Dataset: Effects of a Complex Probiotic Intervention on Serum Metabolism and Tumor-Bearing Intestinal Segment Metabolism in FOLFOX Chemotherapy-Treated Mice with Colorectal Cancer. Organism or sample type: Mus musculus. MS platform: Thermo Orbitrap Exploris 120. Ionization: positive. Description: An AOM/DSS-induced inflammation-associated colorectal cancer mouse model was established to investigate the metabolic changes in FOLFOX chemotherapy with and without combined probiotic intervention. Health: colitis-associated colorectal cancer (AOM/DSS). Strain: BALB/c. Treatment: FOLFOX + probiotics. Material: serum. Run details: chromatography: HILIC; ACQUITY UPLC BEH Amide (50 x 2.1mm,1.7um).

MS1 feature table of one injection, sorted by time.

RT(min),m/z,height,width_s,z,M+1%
2.71,279.134,1.5e5,3,-,-
2.71,182.075,1.1e5,6,-,-
2.71,205.061,1.1e5,5,-,-
2.71,176.066,9.4e4,9,-,-
2.71,236.074,6.2e4,8,-,-
2.71,184.059,6.1e4,4,-,-
2.71,75.100,4.8e4,9,-,-
2.72,87.100,1.1e6,4,-,-
2.72,221.018,9.4e5,4,1,6
2.72,178.086,7.7e5,4,-,-
2.72,260.074,5.4e5,6,-,-
2.72,230.070,3.8e5,4,1,8
2.72,117.048,3.7e5,11,-,-
2.72,276.048,2.5e5,4,-,-
2.72,223.084,2.3e5,5,-,-
2.72,342.170,2.1e5,4,-,-
2.72,555.310,2.0e5,3,-,-
2.72,304.044,1.9e5,5,-,-
2.72,223.108,1.8e5,4,-,-
2.72,214.092,1.6e5,5,-,-
2.72,260.053,1.3e5,4,-,-
2.72,252.102,1.2e5,10,-,-
2.72,249.037,1.2e5,6,-,-
2.72,301.143,1.1e5,4,-,-
2.72,252.052,1.0e5,6,-,-
2.72,170.129,9.9e4,13,-,-
2.72,288.180,9.9e4,4,-,-
2.72,228.196,8.9e4,10,-,-
2.72,80.049,8.7e4,4,-,-
2.72,288.253,7.4e4,5,-,-
2.72,337.143,7.3e4,11,-,-
2.72,159.113,6.7e4,13,-,-
2.72,250.038,5.7e4,8,-,-
2.72,70.029,5.6e4,8,-,-
2.72,393.239,5.6e4,6,-,-
2.72,229.086,5.5e4,8,-,-
2.72,116.107,5.1e4,7,-,-
2.72,74.071,5.0e4,4,-,-
2.73,130.086,1.6e6,6,1,7
2.73,89.035,6.4e5,15,-,-
2.73,237.098,5.4e5,6,1,9
2.73,394.114,5.1e5,4,1,12
2.73,152.071,2.6e5,5,-,-
2.73,244.079,1.7e5,9,-,-
2.73,86.099,1.5e5,4,-,-
2.73,353.088,1.4e5,4,-,-
2.73,86.092,1.3e5,3,-,-
2.73,288.071,6.5e4,9,-,-
2.73,243.053,6.1e4,3,-,-
2.73,347.997,5.5e4,6,-,-
2.73,204.085,5.4e4,5,-,-
2.73,315.108,5.2e4,7,-,-
2.73,305.028,4.5e4,7,-,-
2.74,150.112,1.5e6,3,-,-
2.74,277.089,7.9e5,4,1,10
2.74,411.050,6.5e5,4,1,10
2.74,427.024,4.8e5,4,-,-
2.74,293.063,2.8e5,4,-,-
2.74,274.165,1.9e5,3,-,-
2.74,610.054,1.9e5,3,-,-
2.74,243.984,1.9e5,4,-,-
2.74,186.112,1.6e5,3,-,-
2.74,184.046,1.4e5,17,-,-
2.74,449.006,1.3e5,4,-,-
2.74,228.010,1.2e5,4,-,-
2.74,259.958,1.2e5,4,-,-
2.74,113.071,1.1e5,13,-,-
2.74,212.074,9.7e4,3,-,-
2.74,287.093,9.4e4,7,-,-
2.74,433.031,8.0e4,3,-,-
2.74,428.099,7.3e4,4,-,-
2.74,332.134,4.9e4,4,-,-
2.74,124.087,4.6e4,11,-,-
2.74,82.053,4.6e4,8,-,-
2.75,276.180,2.4e6,3,-,-
2.75,108.056,9.2e5,14,1,6
2.75,231.134,3.9e5,3,-,-
2.75,110.071,2.9e5,16,-,-
2.75,125.071,2.9e5,17,-,-
2.75,323.000,2.0e5,4,-,-
2.75,307.027,1.8e5,8,-,-
2.75,126.066,1.3e5,17,-,-
2.75,163.050,1.1e5,17,-,-
2.75,85.076,1.1e5,20,-,-
2.75,143.082,7.9e4,10,-,-
2.75,145.076,7.0e4,9,-,-
2.75,144.033,6.2e4,21,-,-
2.75,195.123,6.1e4,12,-,-
2.75,149.071,5.0e4,10,-,-
2.75,169.076,4.7e4,9,-,-
2.77,220.108,1.1e6,12,1,12
2.77,165.051,9.4e5,22,-,-
2.77,416.250,7.6e5,3,-,-
2.77,89.071,5.8e5,15,-,-
2.77,253.116,5.3e5,3,-,-
2.77,173.071,3.9e5,7,-,-
2.77,203.081,3.5e5,12,-,-
2.77,269.090,2.8e5,3,-,-
2.77,86.060,2.7e5,4,-,-
2.77,190.097,2.7e5,6,-,-
2.77,124.024,2.3e5,22,-,-
2.77,112.062,2.2e5,15,-,-
2.77,97.040,2.1e5,16,-,-
2.77,146.081,1.9e5,4,-,-
2.77,533.151,1.7e5,6,-,-
2.77,114.055,1.5e5,6,-,-
2.77,81.045,1.4e5,18,-,-
2.77,180.978,1.4e5,15,-,-
2.77,200.997,1.4e5,22,-,-
2.77,129.102,1.3e5,21,-,-
2.77,158.129,1.3e5,22,-,-
2.77,141.005,1.2e5,23,-,-
2.77,130.050,1.1e5,3,-,-
2.77,191.082,1.1e5,15,-,-
2.77,115.061,9.5e4,5,-,-
2.77,122.071,8.9e4,17,-,-
2.77,511.051,8.6e4,6,-,-
2.77,128.082,8.3e4,18,-,-
2.77,495.075,7.4e4,3,-,-
2.77,143.995,6.0e4,22,-,-
2.77,188.082,5.5e4,9,-,-
2.77,161.071,5.4e4,6,-,-
2.77,219.174,4.8e4,13,-,-
2.77,306.030,4.6e4,6,-,-
2.78,205.068,2.7e6,5,1,6
2.78,196.023,2.0e6,6,1,4
2.78,158.067,9.7e5,6,1,5
2.78,233.063,5.2e5,8,-,-
2.78,122.081,4.7e5,14,-,-
2.78,365.047,3.7e5,6,1,15
2.78,112.087,1.7e5,17,-,-
2.78,517.174,1.6e5,5,-,-
2.78,224.113,1.4e5,4,-,-
2.78,158.972,1.3e5,22,-,-
2.78,221.042,1.2e5,5,-,-
2.78,280.069,1.0e5,13,-,-
2.78,166.051,1.0e5,21,-,-
2.78,264.096,9.5e4,8,-,-
2.78,402.057,9.4e4,3,-,-
2.78,183.088,8.3e4,7,-,-
2.78,337.109,8.2e4,3,-,-
2.78,547.174,7.8e4,6,-,-
2.78,98.035,7.8e4,4,-,-
2.78,238.191,7.1e4,16,-,-
2.78,292.156,5.9e4,3,-,-
2.78,607.079,5.4e4,4,-,-
2.78,506.278,4.9e4,8,-,-
2.78,261.040,4.5e4,6,-,-
2.79,180.049,2.0e6,6,1,5
2.79,430.316,1.1e6,3,-,-
2.79,239.100,4.9e5,3,-,-
2.79,477.213,3.0e5,4,1,29
2.79,582.121,3.0e5,3,-,-
2.79,246.095,2.9e5,3,-,-
2.79,85.029,2.1e5,2,-,-
2.79,198.097,1.1e5,10,-,-
2.79,266.036,7.9e4,3,-,-
2.79,462.077,7.7e4,3,-,-
2.79,548.160,7.4e4,4,-,-
2.79,262.069,7.4e4,3,-,-
2.79,252.157,7.0e4,6,-,-
2.79,252.207,6.9e4,16,-,-
2.79,487.034,6.8e4,5,-,-
2.79,100.112,6.8e4,11,-,-
2.79,245.066,6.4e4,3,-,-
2.79,424.049,6.2e4,3,-,-
2.79,224.089,5.6e4,6,-,-
2.79,350.112,5.6e4,9,-,-
2.79,266.100,4.9e4,5,-,-
2.79,155.118,4.4e4,9,-,-
2.80,391.102,2.8e6,6,1,14
2.80,176.011,1.9e6,3,-,-
2.80,219.027,1.6e6,6,1,5
2.80,279.039,9.8e5,5,1,10
2.80,390.106,7.5e5,6,-,-
2.80,263.061,3.8e5,6,-,-
2.80,307.044,3.8e5,11,-,-
2.80,199.001,3.6e5,22,-,-
2.80,291.070,3.4e5,6,-,-
2.80,282.013,2.8e5,5,-,-
2.80,383.116,2.7e5,4,-,-
2.80,430.162,2.4e5,6,1,22
2.80,286.090,2.2e5,6,-,-
2.80,323.040,2.0e5,5,-,-
2.80,116.047,1.8e5,3,-,-
2.80,184.003,1.7e5,10,-,-
2.80,364.053,1.4e5,5,-,-
2.80,158.996,1.3e5,15,-,-
2.80,348.078,1.2e5,5,-,-
2.80,363.090,1.2e5,7,-,-
2.80,266.173,1.2e5,6,-,-
2.80,264.145,1.2e5,3,-,-
2.80,459.102,1.2e5,3,-,-
2.80,315.087,9.2e4,6,-,-
2.80,330.098,8.6e4,4,-,-
2.80,399.080,8.2e4,3,-,-
2.80,473.136,7.4e4,8,-,-
2.80,265.058,6.8e4,3,-,-
2.80,413.084,6.4e4,3,-,-
2.80,261.077,6.1e4,8,-,-
2.80,346.072,5.9e4,3,-,-
2.80,156.113,5.5e4,7,-,-
2.80,303.067,5.5e4,4,-,-
2.80,159.028,5.4e4,3,-,-
2.80,124.051,5.2e4,9,-,-
2.80,189.135,5.2e4,6,-,-
2.80,142.976,4.9e4,12,-,-
2.81,349.073,4.0e5,6,1,16
2.81,245.150,2.9e5,8,-,-
2.81,117.102,2.8e5,6,-,-
2.81,386.124,1.8e5,6,-,-
2.81,288.087,1.8e5,5,-,-
2.81,177.050,1.6e5,4,-,-
2.81,302.063,1.4e5,6,-,-
2.81,556.273,1.3e5,6,-,-
2.81,197.140,1.2e5,15,-,-
2.81,87.055,1.0e5,17,-,-
2.81,171.113,9.7e4,10,-,-
2.81,289.072,9.2e4,5,-,-
2.81,331.062,8.4e4,6,-,-
2.81,137.107,7.7e4,17,-,-
2.81,429.211,7.4e4,6,-,-
2.81,302.103,6.7e4,3,-,-
2.81,310.235,6.5e4,4,-,-
2.81,386.288,6.3e4,5,-,-
2.81,291.033,5.8e4,3,-,-
2.81,125.107,5.6e4,9,-,-
2.81,136.048,5.1e4,3,-,-
2.81,334.137,4.5e4,3,-,-
2.82,259.115,1.2e6,3,-,-
2.82,181.028,1.2e6,23,1,7
2.82,278.076,8.0e5,4,-,-
2.82,83.060,5.6e5,19,-,-
2.82,114.066,5.2e5,19,-,-
2.82,359.125,5.1e5,6,1,18
2.82,275.089,4.2e5,3,-,-
2.82,111.017,3.6e5,5,-,-
2.82,200.023,3.1e5,21,-,-
2.82,212.114,2.8e5,3,-,-
2.82,199.999,2.1e5,22,-,-
2.82,302.085,1.7e5,5,1,31
2.82,116.082,1.3e5,10,-,-
2.82,126.991,1.2e5,6,-,-
2.82,210.074,1.0e5,4,-,-
2.82,198.124,9.3e4,18,-,-
2.82,187.048,9.2e4,10,-,-
2.82,265.116,9.2e4,6,-,-
2.82,99.055,9.2e4,17,-,-
2.82,250.178,8.3e4,6,-,-
2.82,292.127,7.8e4,6,-,-
2.82,216.134,7.7e4,16,-,-
2.82,379.064,7.4e4,7,-,-
2.82,257.099,7.1e4,8,-,-
2.82,141.139,7.0e4,20,-,-
2.82,202.180,5.8e4,11,-,-
2.82,146.165,5.7e4,6,-,-
2.82,176.983,5.7e4,23,-,-
2.82,105.066,5.3e4,8,-,-
2.84,133.032,1.8e6,4,1,5
2.84,549.804,1.1e6,3,-,-
2.84,541.820,9.7e5,3,-,-
2.84,406.080,8.8e5,6,-,-
2.84,104.053,8.3e5,4,-,-
2.84,158.012,8.0e5,22,-,-
2.84,530.830,6.6e5,3,-,-
2.84,553.313,4.1e5,2,-,-
2.84,293.064,3.3e5,3,-,-
2.84,294.050,3.2e5,4,-,-
2.84,103.087,2.8e5,4,-,-
2.84,165.066,2.1e5,17,-,-
2.84,218.114,2.1e5,3,-,-
2.84,99.092,2.1e5,18,-,-
2.84,318.059,1.9e5,5,-,-
2.84,148.043,1.9e5,3,-,-
2.84,102.055,1.6e5,6,-,-
2.84,319.103,1.6e5,3,-,-
2.84,304.061,1.1e5,6,-,-
2.84,140.118,1.1e5,17,-,-
2.84,518.323,7.2e4,4,-,-
2.84,289.125,7.0e4,8,-,-
2.84,282.146,5.7e4,6,-,-
2.84,192.098,5.6e4,4,-,-
2.84,376.101,5.5e4,8,-,-
2.85,239.100,1.2e6,2,-,-
2.85,148.097,5.9e5,3,-,-
2.85,428.301,4.6e5,2,-,-
2.85,102.037,2.7e5,10,-,-
2.85,98.071,1.5e5,19,-,-
2.85,136.062,1.4e5,17,-,-
2.85,155.068,8.6e4,13,-,-
2.85,203.150,7.3e4,17,-,-
2.85,175.985,6.5e4,21,-,-
2.85,112.050,6.5e4,17,-,-
2.86,246.134,1.7e6,3,-,-
2.86,256.094,6.3e5,5,-,-
2.86,255.074,6.3e5,3,-,-
2.86,217.118,5.9e5,3,-,-
2.86,138.041,4.1e5,13,-,-
2.86,221.092,3.8e5,5,-,-
2.86,184.073,3.5e5,5,-,-
2.86,297.121,2.3e5,4,-,-
2.86,218.093,2.3e5,14,-,-
2.86,144.066,1.6e5,18,-,-
2.86,525.101,1.5e5,3,-,-
2.86,368.229,1.3e5,8,-,-
2.86,257.117,1.1e5,3,-,-
2.86,219.076,1.1e5,4,-,-
2.86,130.159,9.3e4,22,-,-
2.86,300.134,6.6e4,12,-,-
2.86,176.116,5.4e4,5,-,-
2.87,127.025,3.1e6,3,-,-
2.87,376.051,3.0e6,3,-,-
2.87,751.095,2.9e6,3,1,24
2.87,876.110,2.5e6,3,1,31
2.87,108.011,1.8e6,3,-,-
2.87,773.077,1.6e6,4,1,23
2.87,1018.151,1.3e6,2,-,-
2.87,523.049,1.3e6,4,1,15
2.87,127.021,9.0e5,3,-,-
2.87,395.025,8.7e5,5,-,-
2.87,204.995,8.2e5,5,-,-
2.87,496.340,5.5e5,4,1,30
2.87,387.036,5.5e5,5,2,32
2.87,758.569,5.3e5,4,-,-
2.87,163.978,4.7e5,5,-,-
2.87,786.601,4.3e5,3,-,-
2.87,524.371,4.0e5,4,1,29
2.87,1023.104,3.6e5,3,-,-
2.87,699.577,3.6e5,3,1,55
2.87,288.983,3.3e5,5,-,-
2.87,396.023,3.1e5,4,-,-
2.87,582.547,3.1e5,4,2,35
2.87,637.071,2.9e5,3,-,-
2.87,645.055,2.9e5,3,-,-
2.87,789.048,2.8e5,4,-,-
2.87,330.010,2.8e5,5,-,-
2.87,703.575,2.7e5,3,1,49
2.87,246.022,2.6e5,5,-,-
2.87,664.031,2.4e5,5,-,-
2.87,832.578,2.4e5,3,1,47
2.87,223.006,2.3e5,4,-,-
2.87,770.069,2.3e5,3,1,58
2.87,270.010,2.3e5,4,-,-
2.87,143.048,2.2e5,3,-,-
2.87,398.020,2.2e5,6,-,-
2.87,388.034,2.2e5,4,-,-
2.87,824.592,2.0e5,3,-,-
2.87,887.098,1.9e5,3,-,-
2.87,189.018,1.9e5,5,-,-
2.87,306.994,1.9e5,3,-,-
2.87,656.047,1.7e5,4,-,-
2.87,457.532,1.6e5,4,-,-
2.87,520.039,1.6e5,4,-,-
2.87,1025.101,1.6e5,3,-,-
2.87,541.018,1.6e5,4,-,-
2.87,242.079,1.4e5,3,-,-
2.87,761.587,1.4e5,3,2,150
2.87,1039.079,1.4e5,3,-,-
2.87,463.195,1.3e5,3,-,-
2.87,520.340,1.3e5,3,-,-
2.87,207.028,1.3e5,3,-,-
2.87,781.061,1.3e5,4,-,-
2.87,657.045,1.2e5,4,-,-
2.87,791.045,1.2e5,4,-,-
2.87,447.221,1.2e5,3,-,-
2.87,719.553,1.2e5,4,-,-
2.87,710.568,1.2e5,4,-,-
2.87,230.044,1.2e5,3,-,-
2.87,507.146,1.2e5,3,-,-
2.87,632.162,9.7e4,3,-,-
2.87,234.087,9.3e4,5,-,-
2.87,400.031,9.2e4,4,-,-
2.87,788.611,8.8e4,3,-,-
2.87,291.016,7.4e4,4,-,-
2.87,273.006,7.1e4,5,-,-
2.87,666.027,7.0e4,4,-,-
2.88,148.004,1.1e6,5,-,-
2.88,413.998,1.1e6,6,1,10
2.88,398.033,7.5e5,5,-,-
2.88,156.077,5.9e5,5,-,-
2.88,539.021,5.4e5,5,-,-
2.88,648.063,4.9e5,4,1,27
2.88,127.019,4.0e5,3,-,-
2.88,378.046,3.6e5,3,-,-
2.88,707.563,2.9e5,3,1,63
2.88,914.061,2.3e5,4,1,34
2.88,646.054,2.0e5,3,-,-
2.88,593.539,1.9e5,4,-,-
2.88,395.526,1.9e5,4,-,-
2.88,895.085,1.8e5,3,-,-
2.88,574.559,1.7e5,3,2,41
2.88,718.555,1.6e5,4,-,-
2.88,896.082,1.6e5,3,-,-
2.88,585.554,1.6e5,4,1,59
2.88,583.545,1.4e5,3,-,-
2.88,898.087,1.4e5,3,1,69
2.88,1021.093,1.2e5,3,-,-
2.88,782.059,1.1e5,3,-,-
2.88,273.018,1.1e5,4,-,-
2.88,711.567,1.0e5,3,-,-
